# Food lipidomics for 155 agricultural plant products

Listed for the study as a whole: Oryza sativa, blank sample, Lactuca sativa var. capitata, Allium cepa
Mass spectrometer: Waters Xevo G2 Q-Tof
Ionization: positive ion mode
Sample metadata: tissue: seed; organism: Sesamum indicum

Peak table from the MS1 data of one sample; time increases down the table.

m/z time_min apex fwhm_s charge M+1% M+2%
957.837 10.62 5.1e2 8 - - -
293.180 10.62 4.7e2 17 - - -
990.916 10.64 1.0e3 6 1 26 -
992.874 10.64 6.4e2 10 - - -
156.116 10.64 5.1e2 13 - - -
822.769 10.64 4.1e2 7 - - -
144.982 10.64 3.9e2 11 - - -
371.320 10.66 9.6e2 9 - - -
1101.036 10.66 9.0e2 5 - - -
1051.968 10.66 5.2e2 8 - - -
796.746 10.66 4.1e2 7 - - -
309.234 10.66 3.7e2 8 - - -
941.823 10.68 1.3e3 7 - - -
906.835 10.68 1.1e3 7 - - -
983.829 10.68 1.0e3 7 - - -
932.854 10.68 7.9e2 12 - - -
905.854 10.68 6.4e2 11 - - -
1182.033 10.68 5.6e2 7 - - -
444.399 10.68 5.6e2 9 - - -
943.855 10.68 5.4e2 7 - - -
849.772 10.68 4.7e2 11 - - -
127.112 10.68 4.5e2 14 - - -
1102.055 10.68 3.9e2 8 - - -
955.837 10.70 1.2e3 10 - - -
949.875 10.70 8.8e2 6 - - -
1004.908 10.70 8.7e2 11 1 75 -
151.098 10.70 7.4e2 23 - - -
416.366 10.70 5.8e2 12 - - -
400.347 10.72 6.2e2 17 - - -
982.833 10.74 7.2e2 11 - - -
418.246 10.74 5.7e2 6 - - -
237.176 10.74 5.6e2 7 - - -
293.176 10.74 4.1e2 13 - - -
156.112 10.74 3.9e2 10 - - -
1041.943 10.74 3.9e2 10 - - -
1016.921 10.76 9.4e2 10 - - -
1026.935 10.76 8.7e2 6 - - -
158.152 10.76 8.6e2 10 - - -
1077.995 10.76 7.0e2 8 - - -
207.161 10.76 6.3e2 5 - - -
327.006 10.76 4.2e2 11 - - -
982.787 10.77 8.3e2 8 - - -
1056.972 10.77 5.3e2 9 - - -
421.324 10.77 4.3e2 9 - - -
164.959 10.77 3.9e2 25 - - -
1130.002 10.77 3.7e2 5 - - -
171.157 10.79 4.2e2 10 - - -
1102.968 10.79 4.1e2 7 - - -
878.797 10.79 4.0e2 7 - - -
1057.941 10.79 3.6e2 8 - - -
252.190 10.79 3.6e2 7 - - -
428.377 10.81 8.0e2 13 - - -
896.771 10.81 6.4e2 7 1 40 -
416.376 10.81 5.2e2 8 - - -
1007.830 10.83 1.3e3 6 1 58 -
902.825 10.83 9.9e2 19 - - -
1029.954 10.83 9.4e2 9 - - -
237.166 10.83 8.1e2 5 - - -
993.880 10.83 6.9e2 5 - - -
1104.001 10.83 6.5e2 5 - - -
193.141 10.83 6.0e2 8 - - -
922.879 10.85 9.8e2 5 1 44 -
850.779 10.85 7.2e2 6 - - -
848.771 10.85 6.8e2 5 - - -
419.255 10.85 6.5e2 6 - - -
450.329 10.85 4.7e2 18 - - -
796.712 10.85 3.8e2 9 - - -
114.093 10.87 7.5e2 10 - - -
519.295 10.87 5.1e2 38 - - -
1057.971 10.87 4.3e2 8 - - -
810.764 10.87 3.7e2 15 - - -
447.340 10.87 3.6e2 6 - - -
199.176 10.88 5.4e2 6 - - -
823.756 10.88 4.5e2 6 - - -
279.160 10.88 1.3e3 15 - - -
1000.924 10.88 8.5e2 2 - - -
1076.952 10.88 6.3e2 4 - - -
226.185 10.88 3.9e2 9 - - -
899.762 10.88 3.8e2 6 - - -
309.228 10.89 5.8e2 3 - - -
207.157 10.89 5.0e2 4 - - -
877.822 10.89 4.2e2 4 - - -
130.049 10.89 4.1e2 4 - - -
990.913 10.90 1.1e3 4 - - -
267.147 10.90 8.5e2 5 - - -
899.783 10.90 8.4e2 6 - - -
922.861 10.90 4.5e2 5 - - -
951.916 10.90 4.0e2 4 - - -
393.282 10.90 3.9e2 4 - - -
1040.926 10.91 7.1e2 10 - - -
227.212 10.91 5.7e2 4 - - -
418.237 10.91 5.3e2 10 - - -
485.431 10.92 5.4e2 13 - - -
393.292 10.92 5.0e2 15 - - -
122.130 10.92 4.4e2 3 - - -
251.188 10.93 1.5e3 5 - - -
822.744 10.93 8.3e2 2 - - -
103.115 10.93 8.2e2 8 - - -
151.098 10.93 7.6e2 3 - - -
328.268 10.93 4.7e2 25 - - -
